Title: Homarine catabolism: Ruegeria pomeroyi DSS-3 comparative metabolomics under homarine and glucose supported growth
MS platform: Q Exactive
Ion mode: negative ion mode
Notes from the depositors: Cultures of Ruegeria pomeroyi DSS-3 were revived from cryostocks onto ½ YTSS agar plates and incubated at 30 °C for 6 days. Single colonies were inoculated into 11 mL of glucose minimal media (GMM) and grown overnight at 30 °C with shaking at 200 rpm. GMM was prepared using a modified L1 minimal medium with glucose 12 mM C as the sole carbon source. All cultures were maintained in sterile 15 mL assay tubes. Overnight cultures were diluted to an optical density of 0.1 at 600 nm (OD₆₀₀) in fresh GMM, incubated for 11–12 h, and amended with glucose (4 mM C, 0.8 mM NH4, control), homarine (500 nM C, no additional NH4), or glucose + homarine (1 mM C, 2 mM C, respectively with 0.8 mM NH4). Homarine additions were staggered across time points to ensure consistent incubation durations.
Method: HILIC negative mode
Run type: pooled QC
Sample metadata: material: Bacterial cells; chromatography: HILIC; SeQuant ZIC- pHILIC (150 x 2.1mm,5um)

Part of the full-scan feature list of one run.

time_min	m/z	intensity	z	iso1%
21.92	61.0358	1.0e5	-	-
21.92	71.0125	4.5e4	-	-
21.92	125.0709	4.5e4	-	-
21.95	61.0044	5.4e4	-	-
21.95	165.0183	4.5e4	-	-
21.95	112.0504	3.8e4	-	-
21.99	256.2362	6.4e4	-	-
22.02	143.0352	4.7e4	-	-
22.02	122.0712	3.8e4	-	-
22.03	94.0398	4.2e4	-	-
22.03	157.9083	4.0e4	-	-
22.07	76.9901	3.9e4	-	-
22.08	75.9933	4.6e4	-	-
22.10	225.0890	5.2e4	-	-
22.10	117.0446	4.4e4	-	-
22.11	199.1697	5.0e4	-	-
22.11	61.0087	4.6e4	-	-
22.13	180.0405	4.7e4	-	-
22.15	94.9918	3.2e5	-	-
22.15	94.0286	1.2e5	-	-
22.15	214.0810	9.2e4	-	-
22.15	152.0343	4.3e4	-	-
22.18	168.0770	4.1e4	-	-
22.19	61.0034	5.9e4	-	-
22.19	248.9733	5.1e4	-	-
22.19	207.0881	4.2e4	-	-
22.21	75.0075	3.1e5	-	-
22.21	102.0184	4.2e4	-	-
22.21	176.0569	3.8e4	-	-
22.23	137.0539	5.8e4	-	-
22.23	115.0289	4.3e4	-	-
22.24	120.0555	4.3e5	-	-
22.24	105.0446	4.0e5	-	-
22.24	107.0432	2.7e5	-	-
22.24	90.0085	2.1e5	-	-
22.24	160.0507	1.9e5	-	-
22.24	166.0613	1.6e5	-	-
22.24	202.0728	1.4e5	-	-
22.24	146.0349	1.3e5	-	-
22.24	193.0724	8.8e4	-	-
22.24	185.0825	8.2e4	-	-
22.24	158.0463	8.0e4	-	-
22.24	119.0602	7.4e4	-	-
22.24	162.0299	7.2e4	-	-
22.24	182.0563	7.1e4	-	-
22.24	232.0836	6.8e4	-	-
22.24	200.0936	6.7e4	-	-
22.24	159.0302	6.4e4	-	-
22.24	220.0837	6.1e4	-	-
22.24	147.0302	5.8e4	-	-
22.24	196.0621	5.7e4	-	-
22.24	176.0820	5.7e4	-	-
22.24	230.1043	5.6e4	-	-
22.24	168.0405	5.5e4	-	-
22.24	219.0882	5.5e4	-	-
22.24	158.0715	5.3e4	-	-
22.24	226.8037	5.2e4	-	-
22.24	172.0508	5.2e4	-	-
22.24	167.0566	5.1e4	-	-
22.24	199.0618	5.0e4	-	-
22.24	158.0350	5.0e4	-	-
22.24	169.0510	4.7e4	-	-
22.24	243.0997	4.7e4	-	-
22.24	217.0725	4.5e4	-	-
22.24	218.0678	4.4e4	-	-
22.24	95.0602	4.2e4	-	-
22.24	117.0447	4.2e4	-	-
22.24	241.0842	4.0e4	-	-
22.24	185.0460	3.8e4	-	-
22.26	156.0557	6.6e4	-	-
22.27	79.0289	4.8e4	-	-
22.29	92.0323	5.5e4	-	-
22.29	96.0190	4.7e4	-	-
22.31	156.0405	4.3e4	-	-
22.31	284.2676	4.1e4	-	-
22.31	75.9933	4.0e4	-	-
22.32	149.0539	5.8e4	-	-
22.32	85.0030	4.3e4	-	-
22.32	192.0771	4.2e4	-	-
22.32	123.0301	4.0e4	-	-
22.34	94.9918	3.3e5	-	-
22.35	162.9591	1.4e5	-	-
22.35	157.0111	5.7e4	-	-
22.35	61.0046	4.7e4	-	-
22.38	228.9315	5.8e4	-	-
22.40	156.0558	4.6e4	-	-
22.40	115.0289	4.3e4	-	-
22.40	225.0890	4.1e4	-	-
22.45	61.0011	2.0e5	-	-
22.46	61.0168	1.3e5	-	-
22.46	188.9387	5.9e4	-	-
22.51	61.0095	5.9e4	-	-
22.53	94.9918	4.1e5	-	-
22.53	76.9898	4.4e4	-	-
22.54	81.0445	4.3e5	-	-
22.54	126.0186	4.6e4	-	-
22.54	93.0445	4.5e4	-	-
22.54	160.9091	3.8e4	-	-
22.56	61.0267	3.9e4	-	-
22.58	61.0189	9.2e4	-	-
22.58	118.9409	5.2e4	-	-
22.61	165.0184	5.7e4	-	-
22.62	228.0695	3.9e4	-	-
22.64	61.0085	5.8e4	-	-
22.66	214.0810	1.0e5	-	-
22.66	61.0257	5.5e4	-	-
22.66	61.0042	4.5e4	-	-
22.66	117.0446	4.3e4	-	-
22.66	169.0511	3.8e4	-	-
22.67	61.0072	6.1e4	-	-
22.67	158.0714	5.0e4	-	-
22.67	217.0725	4.8e4	-	-
22.67	188.9535	4.7e4	-	-
22.67	283.6373	4.1e4	-	-
22.69	96.9836	4.8e4	-	-
22.69	115.0056	3.8e4	-	-
22.70	220.0837	5.3e4	-	-
22.72	131.0352	3.6e5	-	-
22.72	118.0078	5.7e4	-	-
22.72	164.9385	5.3e4	-	-
22.73	71.0125	4.4e4	-	-
22.75	61.0164	1.6e5	-	-
22.75	232.9242	5.0e4	-	-
22.75	158.9078	4.5e4	-	-
22.78	88.0027	1.8e5	-	-
22.78	61.0170	1.5e5	-	-
22.81	127.0501	1.4e5	-	-
22.81	110.0428	1.1e5	-	-
22.81	230.1044	5.5e4	-	-
22.81	241.0840	4.2e4	-	-
22.81	206.0679	4.0e4	-	-
22.81	96.0441	3.9e4	-	-
22.83	194.9391	4.4e4	-	-
22.86	185.0460	5.1e4	-	-
22.86	153.0659	4.7e4	-	-
22.86	244.0838	4.3e4	-	-
22.86	148.0618	4.1e4	-	-
22.88	246.0995	4.7e4	-	-
22.89	116.9583	3.8e4	-	-
22.91	115.0025	4.3e4	-	-
22.92	151.0696	5.3e4	-	-
22.94	255.1000	5.3e4	-	-
22.96	75.9933	5.6e4	-	-
22.96	79.0289	5.1e4	-	-
22.96	61.0259	3.8e4	-	-
22.97	130.0399	3.5e5	-	-
22.97	143.0353	5.8e4	-	-
22.97	82.0478	3.8e4	-	-
22.99	63.9994	8.5e4	-	-
23.02	100.9844	2.1e5	-	-
23.02	61.0165	1.6e5	-	-
23.02	180.9573	1.2e5	-	-
23.02	164.0569	5.4e4	-	-
23.05	94.9629	3.8e4	-	-
23.07	171.1381	5.4e4	-	-
23.08	137.0345	4.3e5	-	-
23.08	120.0191	1.8e5	-	-
23.08	174.0776	7.5e4	-	-
23.08	123.0664	4.4e4	-	-
23.10	61.0085	6.7e4	-	-
23.10	226.8030	4.5e4	-	-
23.10	152.0343	3.9e4	-	-
23.11	148.9609	1.4e5	-	-
23.11	61.9980	1.1e5	-	-
23.11	160.9091	5.2e4	-	-
23.13	280.9053	8.9e4	-	-
23.13	139.0614	4.9e4	-	-
23.15	140.9645	1.3e5	-	-
23.15	213.0873	4.7e4	-	-
23.19	246.9296	6.5e4	-	-
23.19	172.9760	4.3e4	-	-
23.21	328.9250	9.1e4	-	-
23.22	156.9422	2.7e5	-	-
23.22	214.9332	5.4e4	-	-
23.22	115.0057	4.3e4	-	-
23.24	200.0936	7.7e4	-	-
23.24	78.9577	7.1e4	-	-
23.24	160.9091	4.4e4	-	-
23.26	188.9536	8.2e4	-	-
23.26	254.9189	4.7e4	-	-
23.26	128.0090	4.7e4	-	-
23.27	119.0432	5.5e4	-	-
23.29	61.1154	1.9e5	-	-
23.29	132.0191	1.2e5	-	-
23.29	205.1594	4.9e4	-	-
23.29	94.9630	4.8e4	-	-
23.30	116.9273	1.4e5	-	-
23.32	120.9711	1.6e5	-	-
23.32	108.0385	1.1e5	-	-
23.32	262.9072	7.6e4	-	-
23.32	152.0343	4.1e4	-	-
23.33	61.0265	5.7e4	-	-
23.35	222.9145	1.3e5	-	-
23.35	243.0999	5.9e4	-	-
23.35	84.0442	5.0e4	-	-
23.35	197.0675	4.8e4	-	-
23.35	132.0292	4.7e4	-	-
23.38	173.0824	2.3e5	-	-
23.38	406.9024	9.5e4	-	-
23.38	185.0824	8.7e4	-	-
